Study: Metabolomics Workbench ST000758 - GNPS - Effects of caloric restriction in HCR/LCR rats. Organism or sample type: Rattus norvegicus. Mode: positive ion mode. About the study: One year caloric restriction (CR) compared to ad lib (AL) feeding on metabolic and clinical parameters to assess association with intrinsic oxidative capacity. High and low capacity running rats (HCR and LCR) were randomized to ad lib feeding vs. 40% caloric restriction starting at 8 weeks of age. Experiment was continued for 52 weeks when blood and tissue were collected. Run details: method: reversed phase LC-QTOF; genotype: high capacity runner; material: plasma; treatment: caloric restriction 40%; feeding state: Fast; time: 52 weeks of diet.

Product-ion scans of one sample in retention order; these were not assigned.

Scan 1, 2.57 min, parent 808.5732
<peaks>
Mz: 184.0727, abundance: 115
Mz: 543.3466, abundance: 7
Mz: 553.2708, abundance: 6
Mz: 638.3179, abundance: 6
Mz: 650.4309, abundance: 32
Mz: 654.3223, abundance: 6
Mz: 659.2803, abundance: 9
Mz: 690.4650, abundance: 24
Mz: 690.4871, abundance: 8
Mz: 748.3982, abundance: 13
Mz: 748.4507, abundance: 9
Mz: 749.4050, abundance: 7
Mz: 754.5430, abundance: 6
Mz: 772.5427, abundance: 36
Mz: 772.5778, abundance: 6
Mz: 773.4974, abundance: 5
Mz: 790.5597, abundance: 100
Mz: 808.5663, abundance: 1000
</peaks>

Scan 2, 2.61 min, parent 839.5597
<peaks>
Mz: 184.0739, abundance: 196
Mz: 581.2477, abundance: 46
Mz: 637.3046, abundance: 171
Mz: 638.2862, abundance: 45
Mz: 638.3062, abundance: 43
Mz: 638.3210, abundance: 39
Mz: 654.3268, abundance: 115
Mz: 655.3361, abundance: 90
Mz: 659.2746, abundance: 88
Mz: 719.2955, abundance: 772
Mz: 735.2319, abundance: 51
Mz: 735.2681, abundance: 336
Mz: 737.3057, abundance: 754
Mz: 753.3008, abundance: 121
Mz: 753.3404, abundance: 62
Mz: 755.3089, abundance: 200
Mz: 755.3528, abundance: 48
Mz: 779.3134, abundance: 75
Mz: 779.3488, abundance: 251
Mz: 779.3777, abundance: 63
Mz: 797.3199, abundance: 166
Mz: 797.3636, abundance: 145
Mz: 803.5424, abundance: 686
Mz: 803.5788, abundance: 78
Mz: 809.3890, abundance: 115
Mz: 821.5015, abundance: 52
Mz: 821.5466, abundance: 443
Mz: 839.5583, abundance: 1000
</peaks>

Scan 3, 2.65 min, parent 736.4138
<peaks>
Mz: 55.0576, abundance: 7
Mz: 83.0872, abundance: 9
Mz: 100.1119, abundance: 105
Mz: 184.0767, abundance: 28
Mz: 548.1277, abundance: 5
Mz: 637.3342, abundance: 6
Mz: 656.7831, abundance: 8
Mz: 658.4372, abundance: 27
Mz: 693.2727, abundance: 14
Mz: 705.7776, abundance: 8
Mz: 714.2761, abundance: 34
Mz: 714.7918, abundance: 6
Mz: 734.0755, abundance: 8
Mz: 736.4089, abundance: 1000
</peaks>

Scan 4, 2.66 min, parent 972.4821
<peaks>
Mz: 525.1808, abundance: 31
Mz: 581.2424, abundance: 195
Mz: 637.3036, abundance: 1000
Mz: 638.3113, abundance: 66
Mz: 654.3312, abundance: 354
Mz: 972.4814, abundance: 182
</peaks>

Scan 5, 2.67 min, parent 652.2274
<peaks>
Mz: 184.0734, abundance: 299
Mz: 186.0810, abundance: 33
Mz: 281.0975, abundance: 22
Mz: 579.2268, abundance: 96
Mz: 581.2393, abundance: 51
Mz: 635.2933, abundance: 1000
Mz: 637.2988, abundance: 25
Mz: 637.3229, abundance: 25
Mz: 644.3372, abundance: 25
</peaks>

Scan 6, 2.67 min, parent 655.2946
<peaks>
Mz: 337.0239, abundance: 38
Mz: 338.0280, abundance: 21
Mz: 393.0870, abundance: 42
Mz: 394.0898, abundance: 36
Mz: 470.1217, abundance: 27
Mz: 525.1804, abundance: 81
Mz: 526.1835, abundance: 130
Mz: 581.2429, abundance: 190
Mz: 582.2449, abundance: 348
Mz: 636.2624, abundance: 26
Mz: 637.3049, abundance: 187
Mz: 638.3070, abundance: 1000
Mz: 639.3250, abundance: 29
Mz: 639.9619, abundance: 42
</peaks>

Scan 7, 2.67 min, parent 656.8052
<peaks>
Mz: 337.0244, abundance: 23
Mz: 338.0260, abundance: 21
Mz: 394.0887, abundance: 23
Mz: 526.1813, abundance: 64
Mz: 527.1858, abundance: 117
Mz: 581.2421, abundance: 41
Mz: 582.2446, abundance: 129
Mz: 583.2480, abundance: 473
Mz: 584.2528, abundance: 25
Mz: 637.3044, abundance: 82
Mz: 638.3072, abundance: 43
Mz: 639.3112, abundance: 1000
Mz: 640.3132, abundance: 78
</peaks>

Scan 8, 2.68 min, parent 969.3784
<peaks>
Mz: 581.2623, abundance: 39
Mz: 637.2944, abundance: 62
Mz: 637.3232, abundance: 82
Mz: 638.3148, abundance: 227
Mz: 639.2959, abundance: 155
Mz: 639.3190, abundance: 52
Mz: 640.3150, abundance: 83
Mz: 642.3201, abundance: 83
Mz: 643.3089, abundance: 269
Mz: 645.3068, abundance: 41
Mz: 648.4265, abundance: 266
Mz: 651.2977, abundance: 219
Mz: 651.3109, abundance: 104
Mz: 655.3231, abundance: 42
Mz: 659.2805, abundance: 1000
Mz: 660.2939, abundance: 126
Mz: 661.3247, abundance: 168
Mz: 909.3618, abundance: 221
Mz: 927.2454, abundance: 25
</peaks>

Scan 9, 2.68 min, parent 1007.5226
<peaks>
Mz: 88.1133, abundance: 69
Mz: 354.3383, abundance: 85
Mz: 370.3036, abundance: 28
Mz: 371.3031, abundance: 33
Mz: 525.1838, abundance: 22
Mz: 581.2415, abundance: 115
Mz: 637.3052, abundance: 1000
Mz: 638.3052, abundance: 113
Mz: 654.3323, abundance: 197
Mz: 655.3447, abundance: 48
Mz: 724.4111, abundance: 738
Mz: 725.4185, abundance: 29
Mz: 737.2896, abundance: 59
Mz: 945.5187, abundance: 35
Mz: 947.5181, abundance: 150
Mz: 947.5548, abundance: 39
Mz: 990.6321, abundance: 42
Mz: 1007.5267, abundance: 165
</peaks>

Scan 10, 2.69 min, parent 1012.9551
<peaks>
Mz: 376.3175, abundance: 89
Mz: 581.2516, abundance: 46
Mz: 637.2956, abundance: 107
Mz: 637.3245, abundance: 56
Mz: 735.2786, abundance: 66
Mz: 736.4208, abundance: 26
Mz: 893.2692, abundance: 32
Mz: 911.2798, abundance: 22
Mz: 971.3182, abundance: 30
Mz: 974.4306, abundance: 1000
Mz: 974.9260, abundance: 154
Mz: 1012.9529, abundance: 286
</peaks>

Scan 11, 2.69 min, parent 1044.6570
<peaks>
Mz: 195.1230, abundance: 185
Mz: 391.2888, abundance: 23
Mz: 391.3428, abundance: 461
Mz: 408.3687, abundance: 1000
Mz: 581.2377, abundance: 33
Mz: 637.3054, abundance: 306
Mz: 654.3326, abundance: 142
Mz: 974.4414, abundance: 35
Mz: 974.9283, abundance: 281
Mz: 975.4404, abundance: 64
Mz: 975.9282, abundance: 61
Mz: 984.5309, abundance: 138
Mz: 1014.4480, abundance: 68
Mz: 1014.9497, abundance: 24
Mz: 1044.6625, abundance: 132
</peaks>

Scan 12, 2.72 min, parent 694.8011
<peaks>
Mz: 59.0631, abundance: 127
Mz: 184.0722, abundance: 48
Mz: 337.0226, abundance: 23
Mz: 525.1838, abundance: 125
Mz: 565.2620, abundance: 30
Mz: 579.5339, abundance: 495
Mz: 581.2398, abundance: 553
Mz: 582.2478, abundance: 41
Mz: 628.2333, abundance: 27
Mz: 637.3051, abundance: 972
Mz: 638.3091, abundance: 20
Mz: 638.3311, abundance: 42
Mz: 654.3337, abundance: 49
Mz: 656.2791, abundance: 282
Mz: 656.4012, abundance: 25
Mz: 656.7929, abundance: 26
Mz: 665.2880, abundance: 106
Mz: 677.3782, abundance: 22
Mz: 686.2926, abundance: 494
Mz: 686.7913, abundance: 49
Mz: 693.1104, abundance: 42
Mz: 694.8031, abundance: 1000
</peaks>

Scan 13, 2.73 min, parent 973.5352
<peaks>
Mz: 525.1780, abundance: 31
Mz: 581.2431, abundance: 174
Mz: 582.2463, abundance: 120
Mz: 583.2487, abundance: 31
Mz: 637.3054, abundance: 1000
Mz: 638.3098, abundance: 832
Mz: 639.3127, abundance: 253
Mz: 654.3326, abundance: 249
Mz: 655.3358, abundance: 221
Mz: 656.3362, abundance: 77
</peaks>

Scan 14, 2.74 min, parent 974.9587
<peaks>
Mz: 525.1812, abundance: 33
Mz: 581.2427, abundance: 171
Mz: 582.2485, abundance: 81
Mz: 583.2499, abundance: 50
Mz: 584.2520, abundance: 23
Mz: 637.3050, abundance: 1000
Mz: 638.3066, abundance: 462
Mz: 639.3109, abundance: 323
Mz: 640.3142, abundance: 154
Mz: 641.3153, abundance: 45
Mz: 654.3313, abundance: 184
Mz: 655.3355, abundance: 90
Mz: 656.3402, abundance: 87
Mz: 657.3408, abundance: 45
Mz: 659.2877, abundance: 577
Mz: 660.2905, abundance: 21
Mz: 966.4519, abundance: 26
Mz: 974.9626, abundance: 664
</peaks>

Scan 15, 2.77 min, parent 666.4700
<peaks>
Mz: 136.0586, abundance: 7
Mz: 184.0724, abundance: 209
Mz: 185.0774, abundance: 20
Mz: 186.0680, abundance: 7
Mz: 337.0243, abundance: 18
Mz: 385.2213, abundance: 11
Mz: 393.0889, abundance: 44
Mz: 413.0550, abundance: 8
Mz: 449.1510, abundance: 5
Mz: 469.1241, abundance: 29
Mz: 525.1804, abundance: 135
Mz: 546.3360, abundance: 9
Mz: 581.2424, abundance: 194
Mz: 586.0859, abundance: 8
Mz: 593.2384, abundance: 10
Mz: 606.3452, abundance: 37
Mz: 606.3676, abundance: 7
Mz: 637.3087, abundance: 122
Mz: 638.2904, abundance: 8
Mz: 649.3030, abundance: 39
Mz: 666.4678, abundance: 1000
</peaks>

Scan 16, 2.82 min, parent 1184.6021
<peaks>
Mz: 119.0857, abundance: 31
Mz: 397.2024, abundance: 53
Mz: 411.1773, abundance: 24
Mz: 531.2738, abundance: 1000
Mz: 548.2989, abundance: 65
Mz: 581.2432, abundance: 22
Mz: 637.3033, abundance: 298
Mz: 654.3307, abundance: 105
Mz: 1184.5979, abundance: 582
</peaks>

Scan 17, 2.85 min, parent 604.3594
<peaks>
Mz: 74.0971, abundance: 84
Mz: 74.1037, abundance: 16
Mz: 119.0840, abundance: 77
Mz: 119.0994, abundance: 21
Mz: 133.0612, abundance: 33
Mz: 184.0713, abundance: 13
Mz: 367.3547, abundance: 18
Mz: 383.3236, abundance: 19
Mz: 383.3421, abundance: 74
Mz: 397.2046, abundance: 94
Mz: 411.1993, abundance: 77
Mz: 485.3382, abundance: 42
Mz: 517.2627, abundance: 86
Mz: 531.2692, abundance: 488
Mz: 544.4018, abundance: 88
Mz: 546.3524, abundance: 66
Mz: 569.3857, abundance: 68
Mz: 604.3600, abundance: 1000
</peaks>

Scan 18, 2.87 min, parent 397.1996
<peaks>
Mz: 71.0833, abundance: 52
Mz: 83.0511, abundance: 76
Mz: 101.0661, abundance: 21
Mz: 102.0667, abundance: 105
Mz: 119.0865, abundance: 1000
Mz: 121.0343, abundance: 46
Mz: 133.0644, abundance: 227
Mz: 135.0808, abundance: 169
Mz: 149.0253, abundance: 289
Mz: 150.0238, abundance: 254
Mz: 256.9700, abundance: 199
Mz: 262.1588, abundance: 67
Mz: 263.1283, abundance: 286
Mz: 274.9668, abundance: 69
Mz: 337.2315, abundance: 209
Mz: 379.3004, abundance: 182
Mz: 380.3598, abundance: 121
</peaks>

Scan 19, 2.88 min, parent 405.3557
<peaks>
Mz: 59.0632, abundance: 281
Mz: 89.0650, abundance: 129
Mz: 103.1296, abundance: 104
Mz: 106.0640, abundance: 106
Mz: 123.1207, abundance: 190
Mz: 150.0359, abundance: 84
Mz: 182.9845, abundance: 93
Mz: 198.9805, abundance: 97
Mz: 212.9432, abundance: 150
Mz: 238.9180, abundance: 459
Mz: 240.9649, abundance: 106
Mz: 240.9813, abundance: 426
Mz: 242.1483, abundance: 53
Mz: 259.0341, abundance: 662
Mz: 319.2879, abundance: 1000
Mz: 322.9760, abundance: 123
Mz: 328.2643, abundance: 186
Mz: 345.0723, abundance: 191
Mz: 345.2918, abundance: 488
Mz: 370.2694, abundance: 857
Mz: 370.3204, abundance: 462
Mz: 387.2549, abundance: 202
Mz: 388.3367, abundance: 225
Mz: 405.3587, abundance: 656
</peaks>

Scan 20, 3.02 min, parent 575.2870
<peaks>
Mz: 215.1434, abundance: 42
Mz: 223.0490, abundance: 43
Mz: 271.2087, abundance: 43
Mz: 279.1144, abundance: 111
Mz: 321.0302, abundance: 80
Mz: 335.1790, abundance: 155
Mz: 377.0940, abundance: 149
Mz: 433.1548, abundance: 1000
Mz: 451.1767, abundance: 33
Mz: 575.2895, abundance: 144
</peaks>

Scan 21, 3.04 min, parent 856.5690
<peaks>
Mz: 184.0738, abundance: 109
Mz: 531.2742, abundance: 8
Mz: 532.2733, abundance: 14
Mz: 756.4904, abundance: 7
Mz: 802.5519, abundance: 13
Mz: 812.5677, abundance: 15
Mz: 812.5986, abundance: 18
Mz: 820.5467, abundance: 48
Mz: 820.5840, abundance: 15
Mz: 838.5651, abundance: 143
Mz: 838.6224, abundance: 6
Mz: 856.5657, abundance: 1000
</peaks>

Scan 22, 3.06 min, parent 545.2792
<peaks>
Mz: 144.9477, abundance: 20
Mz: 165.0323, abundance: 60
Mz: 183.0408, abundance: 168
Mz: 229.0022, abundance: 318
Mz: 365.2417, abundance: 28
Mz: 379.1051, abundance: 140
Mz: 425.2506, abundance: 26
Mz: 435.1697, abundance: 1000
Mz: 545.2814, abundance: 416
</peaks>

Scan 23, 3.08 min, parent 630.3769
<peaks>
Mz: 100.1125, abundance: 127
Mz: 119.0873, abundance: 80
Mz: 133.0699, abundance: 40
Mz: 247.1404, abundance: 40
Mz: 263.1331, abundance: 25
Mz: 367.3315, abundance: 52
Mz: 373.0964, abundance: 25
Mz: 397.1920, abundance: 15
Mz: 397.2059, abundance: 20
Mz: 411.1734, abundance: 31
Mz: 496.1708, abundance: 11
Mz: 531.2744, abundance: 524
Mz: 532.2630, abundance: 24
Mz: 594.9385, abundance: 13
Mz: 630.3775, abundance: 1000
</peaks>

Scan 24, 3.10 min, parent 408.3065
<peaks>
Mz: 71.0873, abundance: 31
Mz: 81.0187, abundance: 25
Mz: 113.1344, abundance: 52
Mz: 149.0225, abundance: 1000
Mz: 167.0348, abundance: 133
Mz: 195.1231, abundance: 78
Mz: 221.1737, abundance: 98
Mz: 250.1774, abundance: 190
Mz: 266.1723, abundance: 83
Mz: 279.1562, abundance: 84
Mz: 362.3004, abundance: 43
Mz: 373.3072, abundance: 45
Mz: 391.2825, abundance: 506
Mz: 391.3351, abundance: 73
Mz: 406.2935, abundance: 35
Mz: 408.3075, abundance: 221
</peaks>

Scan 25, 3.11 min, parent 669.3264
<peaks>
Mz: 59.0625, abundance: 14
Mz: 175.0128, abundance: 8
Mz: 198.0945, abundance: 12
Mz: 219.1764, abundance: 13
Mz: 241.0602, abundance: 13
Mz: 313.1148, abundance: 46
Mz: 313.1397, abundance: 10
Mz: 325.2336, abundance: 17
Mz: 339.1712, abundance: 21
Mz: 369.1794, abundance: 106
Mz: 383.1740, abundance: 11
Mz: 385.1810, abundance: 17
Mz: 388.9447, abundance: 23
Mz: 549.6074, abundance: 13
Mz: 550.0276, abundance: 13
Mz: 557.2008, abundance: 132
Mz: 557.2154, abundance: 20
Mz: 609.3009, abundance: 21
Mz: 609.4883, abundance: 14
Mz: 613.2708, abundance: 293
Mz: 652.3381, abundance: 66
Mz: 652.4210, abundance: 51
Mz: 669.3326, abundance: 1000
</peaks>

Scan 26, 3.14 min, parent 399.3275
<peaks>
Mz: 59.0637, abundance: 30
Mz: 101.0960, abundance: 26
Mz: 139.0975, abundance: 22
Mz: 149.0235, abundance: 20
Mz: 173.0961, abundance: 116
Mz: 175.1119, abundance: 29
Mz: 191.1086, abundance: 94
Mz: 199.0716, abundance: 173
Mz: 229.1555, abundance: 20
Mz: 247.2448, abundance: 21
Mz: 255.1846, abundance: 32
Mz: 256.9576, abundance: 32
Mz: 274.9778, abundance: 22
Mz: 287.1187, abundance: 107
Mz: 296.2974, abundance: 51
Mz: 299.1607, abundance: 211
Mz: 319.2960, abundance: 67
Mz: 336.3238, abundance: 102
Mz: 338.9705, abundance: 57
Mz: 341.1969, abundance: 59
Mz: 341.2120, abundance: 20
Mz: 353.3219, abundance: 21
Mz: 358.2160, abundance: 50
Mz: 359.2101, abundance: 44
Mz: 364.3296, abundance: 32
Mz: 381.3157, abundance: 198
Mz: 382.3352, abundance: 19
Mz: 399.3221, abundance: 1000
</peaks>

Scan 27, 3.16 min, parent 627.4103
<peaks>
Mz: 59.0627, abundance: 26
Mz: 203.1403, abundance: 32
Mz: 219.1741, abundance: 1000
Mz: 283.1460, abundance: 23
Mz: 383.3343, abundance: 33
Mz: 455.2666, abundance: 29
Mz: 506.3582, abundance: 27
Mz: 567.2315, abundance: 24
Mz: 610.3894, abundance: 44
Mz: 627.4117, abundance: 917
</peaks>

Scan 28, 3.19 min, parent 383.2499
<peaks>
Mz: 323.2258, abundance: 1000
Mz: 341.2360, abundance: 416
Mz: 359.2469, abundance: 43
Mz: 383.2535, abundance: 478
</peaks>

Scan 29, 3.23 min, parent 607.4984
<peaks>
Mz: 219.1755, abundance: 59
Mz: 323.2249, abundance: 682
Mz: 341.2362, abundance: 403
Mz: 434.7634, abundance: 54
Mz: 435.2549, abundance: 39
Mz: 478.3260, abundance: 31
Mz: 479.3240, abundance: 25
Mz: 506.3604, abundance: 19
Mz: 551.3920, abundance: 27
Mz: 607.4939, abundance: 1000
</peaks>

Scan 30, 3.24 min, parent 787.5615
<peaks>
Mz: 309.2108, abundance: 199
Mz: 327.2237, abundance: 84
Mz: 383.2464, abundance: 96
Mz: 401.2569, abundance: 56
Mz: 443.2684, abundance: 1000
Mz: 461.2777, abundance: 39
Mz: 635.4933, abundance: 79
Mz: 653.5018, abundance: 85
Mz: 667.5186, abundance: 267
Mz: 685.5377, abundance: 28
Mz: 727.5376, abundance: 473
Mz: 787.5612, abundance: 974
</peaks>
